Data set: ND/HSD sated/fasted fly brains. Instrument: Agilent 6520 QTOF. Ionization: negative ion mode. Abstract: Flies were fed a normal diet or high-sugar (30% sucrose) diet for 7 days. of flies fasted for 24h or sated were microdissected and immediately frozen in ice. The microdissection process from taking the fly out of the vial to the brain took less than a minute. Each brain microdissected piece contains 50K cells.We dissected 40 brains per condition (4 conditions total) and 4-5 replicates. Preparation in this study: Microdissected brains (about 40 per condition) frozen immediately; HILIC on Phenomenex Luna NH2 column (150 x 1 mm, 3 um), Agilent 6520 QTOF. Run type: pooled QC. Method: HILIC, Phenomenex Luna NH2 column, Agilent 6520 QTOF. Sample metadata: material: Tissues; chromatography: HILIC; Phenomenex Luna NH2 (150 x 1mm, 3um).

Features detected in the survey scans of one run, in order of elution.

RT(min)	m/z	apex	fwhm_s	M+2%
11.06	192.903	6.8e2	35	-
11.08	157.084	8.2e2	12	-
11.10	327.014	7.8e2	21	-
11.10	272.879	7.1e2	6	-
11.11	210.923	1.3e3	12	-
11.11	171.102	6.9e2	9	-
11.13	233.924	1.1e3	32	-
11.13	261.057	8.6e2	16	-
11.13	253.020	7.1e2	36	-
11.15	227.201	1.1e3	18	-
11.15	310.899	9.6e2	23	-
11.15	112.985	6.9e2	19	-
11.16	234.921	1.0e3	31	-
11.16	339.032	8.0e2	21	-
11.18	701.191	9.6e2	25	-
11.21	292.891	1.3e3	11	-
11.21	364.888	6.9e2	24	-
11.28	272.085	8.8e2	12	-
11.30	233.043	9.7e2	20	-
11.33	233.046	9.6e2	13	-
11.35	126.017	9.2e2	16	-
11.36	158.950	7.8e2	14	-
11.38	194.939	1.9e3	18	-
11.38	104.035	7.4e2	23	-
11.40	204.912	1.5e3	10	-
11.40	273.006	9.9e2	14	-
11.40	249.041	8.9e2	8	-
11.40	244.906	7.7e2	10	-
11.40	129.055	7.3e2	30	-
11.41	176.926	8.5e2	14	-
11.43	254.958	1.8e3	20	-
11.43	156.953	1.5e3	14	-
11.43	230.925	1.2e3	12	-
11.43	140.935	6.7e2	9	-
11.45	98.952	1.4e3	17	-
11.45	164.973	1.4e3	14	-
11.45	350.867	1.2e3	10	-
11.45	134.972	1.0e3	20	-
11.45	249.038	9.5e2	11	-
11.45	138.942	9.4e2	22	-
11.45	235.183	6.7e2	6	-
11.46	440.861	1.2e3	9	-
11.46	428.847	7.3e2	15	-
11.48	376.904	1.1e3	7	-
11.48	227.064	1.1e3	9	-
11.50	612.794	1.4e3	8	-
11.50	186.038	1.0e3	18	-
11.50	506.827	1.0e3	10	-
11.50	227.203	1.0e3	16	-
11.50	824.717	9.8e2	9	-
11.50	157.086	8.2e2	26	-
11.50	288.974	7.1e2	10	-
11.50	178.979	6.9e2	7	-
11.50	326.910	6.6e2	10	-
11.51	276.942	1.5e3	16	-
11.51	434.858	1.4e3	14	-
11.51	177.984	1.2e3	13	-
11.51	456.837	1.1e3	11	-
11.51	562.806	9.3e2	9	-
11.51	336.906	7.7e2	6	-
11.51	171.103	7.1e2	18	-
11.53	286.897	2.2e3	9	-
11.53	257.045	1.0e3	14	-
11.53	94.981	1.0e3	21	-
11.53	302.951	8.2e2	7	-
11.53	930.689	7.8e2	7	-
11.55	534.810	1.1e3	14	-
11.55	358.945	1.0e3	15	-
11.55	540.822	1.0e3	10	-
11.56	474.939	1.9e3	11	-
11.56	258.987	1.8e3	17	-
11.56	376.907	1.4e3	8	-
11.56	392.854	1.2e3	16	-
11.56	224.931	1.2e3	4	-
11.56	368.895	1.2e3	8	-
11.56	458.830	1.1e3	6	-
11.56	411.987	1.1e3	6	-
11.56	556.794	9.5e2	17	-
11.56	512.832	9.1e2	12	-
11.56	384.952	8.4e2	14	-
11.56	450.820	8.4e2	7	-
11.56	396.968	7.1e2	6	-
11.56	564.796	6.8e2	7	-
11.58	392.936	2.0e3	10	-
11.58	99.006	1.5e3	12	-
11.58	302.947	1.1e3	9	-
11.58	354.862	1.1e3	9	-
11.58	178.983	7.0e2	10	-
11.60	246.898	2.3e3	15	-
11.60	516.950	2.2e3	9	-
11.60	183.004	1.4e3	11	-
11.60	306.026	1.2e3	9	-
11.60	680.954	8.4e2	10	-
11.60	492.818	7.9e2	12	-
11.63	509.018	1.7e3	8	-
11.63	329.987	1.4e3	11	-
11.63	410.823	1.2e3	12	-
11.63	322.967	1.1e3	6	-
11.63	240.882	8.5e2	6	-
11.63	248.894	8.4e2	13	-
11.63	264.925	7.8e2	11	-
11.63	402.814	7.4e2	7	-
11.63	131.045	7.0e2	10	-
11.65	262.974	2.1e3	16	-
11.65	410.942	2.1e3	11	-
11.65	509.052	1.9e3	17	-
11.65	176.086	1.4e3	13	-
11.68	492.940	1.8e3	11	-
11.68	505.022	9.8e2	14	-
11.68	552.884	8.9e2	13	-
11.68	171.180	8.2e2	40	-
11.68	131.087	7.9e2	12	-
11.68	470.067	7.7e2	18	-
11.68	288.949	7.5e2	9	-
11.68	157.128	7.2e2	19	-
11.68	576.028	7.0e2	8	-
11.70	255.276	1.9e3	40	-
11.70	238.929	1.7e3	22	-
11.70	550.892	1.1e3	13	-
11.70	428.973	1.1e3	11	-
11.70	633.054	9.3e2	14	-
11.70	224.066	8.4e2	10	-
11.70	634.740	7.6e2	8	-
11.70	510.971	7.6e2	10	-
11.70	492.856	7.3e2	10	-
11.71	306.980	2.0e3	10	-
11.71	388.980	2.0e3	17	-
11.71	402.931	1.7e3	12	-
11.71	470.981	1.6e3	16	-
11.71	468.897	1.3e3	14	-
11.71	405.010	1.3e3	19	-
11.71	386.897	1.3e3	8	-
11.71	526.776	1.1e3	16	-
11.71	528.847	9.7e2	13	-
11.71	249.078	9.0e2	13	-
11.71	610.911	8.9e2	10	-
11.71	634.883	8.5e2	11	-
11.73	152.979	2.4e3	32	-
11.73	444.938	2.3e3	20	-
11.73	485.011	2.1e3	17	-
11.73	304.899	1.7e3	18	-
11.73	306.068	1.6e3	26	-
11.73	364.854	1.4e3	20	-
11.73	468.817	1.0e3	16	-
11.73	460.805	9.6e2	13	-
11.73	388.888	9.6e2	8	-
11.73	322.927	9.5e2	18	-
11.73	364.023	8.7e2	7	-
11.73	404.846	8.7e2	18	-
11.73	236.108	8.6e2	12	-
11.73	398.987	7.5e2	10	-
11.75	426.976	2.4e3	19	-
11.75	551.060	1.9e3	18	-
11.75	484.930	1.7e3	17	-
11.75	323.011	1.6e3	27	-
11.75	224.977	1.5e3	23	-
11.75	298.965	1.1e3	9	-
11.75	487.009	8.5e2	12	-
11.75	426.888	7.8e2	11	-
11.75	387.980	7.2e2	11	-
11.75	486.847	6.9e2	8	-
11.76	306.896	1.4e3	15	-
11.76	320.935	1.3e3	15	-
11.76	420.816	1.2e3	21	-
11.76	528.766	1.1e3	9	-
11.76	526.848	1.1e3	6	-
11.76	462.962	1.1e3	21	-
11.76	346.061	8.9e2	14	-
11.76	470.805	8.9e2	7	-
11.76	610.929	8.7e2	11	-
11.76	609.013	8.0e2	11	-
11.76	446.853	7.7e2	14	-
11.76	690.931	7.5e2	9	-
11.76	464.798	7.4e2	10	-
11.78	247.079	1.9e3	13	-
11.78	527.015	1.8e3	20	-
11.78	446.935	1.6e3	22	-
11.78	608.934	1.4e3	11	-
11.78	486.923	1.4e3	12	-
11.78	566.926	1.3e3	11	-
11.78	504.886	1.3e3	7	-
11.78	462.804	1.1e3	12	-
11.78	386.900	1.0e3	5	-
11.78	518.759	1.0e3	12	-
11.78	584.888	1.0e3	16	-
11.78	283.309	1.0e3	36	-
11.78	504.969	9.2e2	4	-
11.78	402.850	8.8e2	16	-
11.78	378.891	8.5e2	6	-
11.78	285.145	7.6e2	30	-
11.78	580.791	7.5e2	6	-
11.78	584.970	6.6e2	19	-
11.80	364.936	2.2e3	16	-
11.80	365.019	1.9e3	24	-
11.80	526.936	1.9e3	18	-
11.80	282.937	1.8e3	26	-
11.80	380.971	1.7e3	10	-
11.80	306.977	1.7e3	11	-
11.80	528.933	1.5e3	20	-
11.80	520.761	1.4e3	18	-
11.80	460.970	1.4e3	17	-
11.80	296.888	1.1e3	16	-
11.80	416.796	1.1e3	20	-
11.80	292.937	7.6e2	13	-
11.80	424.885	6.7e2	13	-
11.81	296.969	2.3e3	26	-
11.81	420.894	1.5e3	23	-
11.81	447.017	1.4e3	19	-
11.81	522.762	1.1e3	11	-
11.81	462.884	1.1e3	15	-
11.81	259.027	1.0e3	9	-
11.81	356.843	9.6e2	14	-
11.81	239.007	9.5e2	6	-
11.81	542.884	8.9e2	11	-
11.81	644.679	8.8e2	7	-
11.81	380.887	8.4e2	15	-
11.81	529.009	7.8e2	13	-
11.81	584.974	7.3e2	8	-
11.81	174.978	6.9e2	10	-
11.81	506.884	6.7e2	11	-
11.81	624.877	6.6e2	5	-
11.83	199.016	2.2e3	30	-
11.83	538.725	1.9e3	11	-
11.83	420.974	1.7e3	20	-
11.83	480.766	1.7e3	13	-
11.83	157.164	1.6e3	35	-
11.83	298.884	1.4e3	23	-
11.83	478.771	1.3e3	19	-
11.83	480.840	1.3e3	14	-
11.83	504.893	1.3e3	9	-
11.83	354.845	9.3e2	12	-
11.83	598.673	9.2e2	8	-
11.83	456.881	8.6e2	12	-
11.83	562.756	8.4e2	8	-
11.83	708.595	7.3e2	6	-
11.83	60.050	7.0e2	19	-
11.85	472.756	2.0e3	17	-
11.85	422.812	1.9e3	17	-
11.85	154.983	1.8e3	14	-
11.85	474.752	1.6e3	11	-
11.85	362.857	1.6e3	13	-
11.85	314.933	1.6e3	18	-
11.85	298.967	1.5e3	20	-
11.85	438.843	9.7e2	21	-
11.85	378.885	8.6e2	14	-
11.85	502.808	8.2e2	12	-
11.85	436.847	8.1e2	7	-
11.85	566.933	7.8e2	13	-
11.85	482.845	7.5e2	12	-
11.85	234.928	7.4e2	7	-
11.85	704.627	7.0e2	7	-
11.85	560.844	6.9e2	34	-
11.86	532.711	1.9e3	17	-
11.86	318.847	1.8e3	19	-
11.86	456.804	1.1e3	23	-
11.86	436.925	9.5e2	8	-
11.86	652.640	9.5e2	10	-
11.86	201.013	9.1e2	20	-
11.86	438.923	9.0e2	13	-
11.86	480.982	7.4e2	12	-
11.86	476.758	7.4e2	7	-
11.86	696.616	7.0e2	9	-
11.86	193.096	6.7e2	13	-
11.88	530.713	2.0e3	12	-
11.88	200.933	1.9e3	25	-
11.88	540.713	1.8e3	7	-
11.88	372.810	1.5e3	22	-
11.88	422.890	1.5e3	23	-
11.88	596.686	1.4e3	9	-
11.88	592.666	1.3e3	9	-
11.88	536.724	1.3e3	19	-
11.88	478.848	1.2e3	23	-
11.88	654.633	1.1e3	15	-
11.88	412.881	8.3e2	13	-
11.88	504.811	7.7e2	10	-
11.90	338.897	1.9e3	22	-
11.90	340.893	1.7e3	24	-
11.90	414.798	1.7e3	22	-
11.90	420.979	1.7e3	15	-
11.90	260.889	1.5e3	27	-
11.90	283.017	1.5e3	26	-
11.90	534.710	1.3e3	6	-
11.90	398.850	1.1e3	18	-
11.90	396.854	1.0e3	22	-
11.90	636.674	9.5e2	12	-
11.90	714.586	9.0e2	12	-
11.90	414.873	7.1e2	9	-
11.91	492.717	2.4e3	20	-
11.91	374.807	1.8e3	24	-
11.91	274.923	1.5e3	12	-
11.91	546.676	1.5e3	6	-
11.91	430.765	1.5e3	22	-
11.91	588.667	1.4e3	12	-
11.91	596.674	1.4e3	9	-
11.91	664.587	1.2e3	11	-
11.91	396.933	1.1e3	22	-
11.91	258.971	1.1e3	12	-
11.91	398.930	1.0e3	18	-
11.91	710.572	9.5e2	6	-
11.91	538.790	9.5e2	18	-
11.91	454.808	8.3e2	19	-
11.91	366.793	7.3e2	10	-
11.93	164.080	1.4e3	18	-
11.93	422.975	1.3e3	20	-
11.93	780.486	1.3e3	16	-
11.93	494.717	1.2e3	15	-
11.93	376.804	1.2e3	20	-
11.93	412.801	1.1e3	16	-
11.93	460.966	1.1e3	8	-
11.93	356.922	9.9e2	21	-
11.93	504.976	9.5e2	16	-
11.93	478.930	9.1e2	21	-
11.93	716.577	8.6e2	9	-
11.93	997.009	8.2e2	10	-
11.93	580.272	7.9e2	11	-
11.93	544.299	7.5e2	9	-
11.93	536.794	7.2e2	6	-
11.93	554.748	6.7e2	10	-
11.95	590.660	2.0e3	7	-
11.95	378.971	1.7e3	23	-
11.95	256.973	1.7e3	29	-
11.95	316.931	1.7e3	32	-
11.95	480.848	1.3e3	6	-
11.95	502.976	1.2e3	22	-
11.95	528.711	8.8e2	15	-
11.95	368.789	8.7e2	25	-
11.95	480.929	8.0e2	19	-
11.95	786.490	7.6e2	12	-
11.95	342.890	6.7e2	16	-
11.98	522.318	2.3e3	15	-
11.98	552.671	1.8e3	18	-
11.98	600.622	1.7e3	13	-
11.98	784.498	1.1e3	11	-
11.98	306.838	7.8e2	17	-
11.98	310.833	7.1e2	12	-
12.00	548.674	2.4e3	20	-
12.00	432.764	2.4e3	21	-
12.00	706.016	2.2e3	40	-
12.00	544.658	2.1e3	14	-
12.00	610.628	1.8e3	17	-
12.00	426.748	1.8e3	21	-
12.00	388.756	1.6e3	8	-
12.00	776.476	1.5e3	18	-
12.00	292.889	1.4e3	29	-
12.00	486.702	1.3e3	23	-
12.00	474.756	1.2e3	6	-
12.00	143.063	1.2e3	34	-
12.00	554.668	1.1e3	16	-
12.00	782.496	1.1e3	15	-
12.00	428.747	1.0e3	19	-
12.00	709.981	9.3e2	10	-
12.00	650.586	9.1e2	7	-
12.00	508.671	7.5e2	4	-
12.01	608.627	2.0e3	18	-
12.01	724.523	1.8e3	11	-
12.01	546.669	1.8e3	12	-
12.01	606.631	1.7e3	21	-
12.01	434.760	1.7e3	22	-
12.01	340.978	1.6e3	9	-
12.01	488.721	1.6e3	16	-
12.01	308.837	1.2e3	25	-
12.01	602.617	1.1e3	18	-
12.01	134.942	1.0e3	13	-
12.01	436.758	9.1e2	19	-
12.01	788.470	9.0e2	10	-
12.01	660.585	7.0e2	7	-
12.01	880.376	6.6e2	22	-
12.03	880.034	1.9e3	36	-
12.03	424.750	1.7e3	23	-
12.03	666.585	1.2e3	18	-
12.03	778.481	1.0e3	10	-
12.03	380.960	7.6e2	12	-
12.05	542.664	2.2e3	20	-
12.05	484.705	1.9e3	21	-
12.05	482.709	1.7e3	21	-
12.05	234.928	7.0e2	16	-
12.05	1084.213	6.9e2	28	-
12.05	851.401	6.9e2	4	-
12.06	252.875	1.6e3	29	-
12.06	710.997	1.5e3	18	-
12.06	882.372	9.9e2	19	-
12.06	1059.226	7.3e2	12	-
12.06	821.423	6.7e2	11	-
12.08	1090.204	7.9e2	18	-
12.10	795.448	1.5e3	15	-
12.10	274.923	1.3e3	12	-
12.10	290.892	1.1e3	29	-
12.10	802.434	1.1e3	7	-
12.10	1034.240	9.5e2	27	-
12.10	908.354	9.2e2	8	-
12.11	852.395	1.7e3	18	-
12.11	710.498	1.7e3	21	-
12.11	910.344	1.6e3	16	96
12.11	972.294	1.6e3	29	-
12.11	791.477	1.5e3	20	-
12.11	212.064	1.5e3	35	-
12.11	272.925	1.5e3	25	-
12.11	850.401	1.3e3	20	-
12.11	793.461	1.3e3	23	-
12.11	735.494	1.1e3	9	-
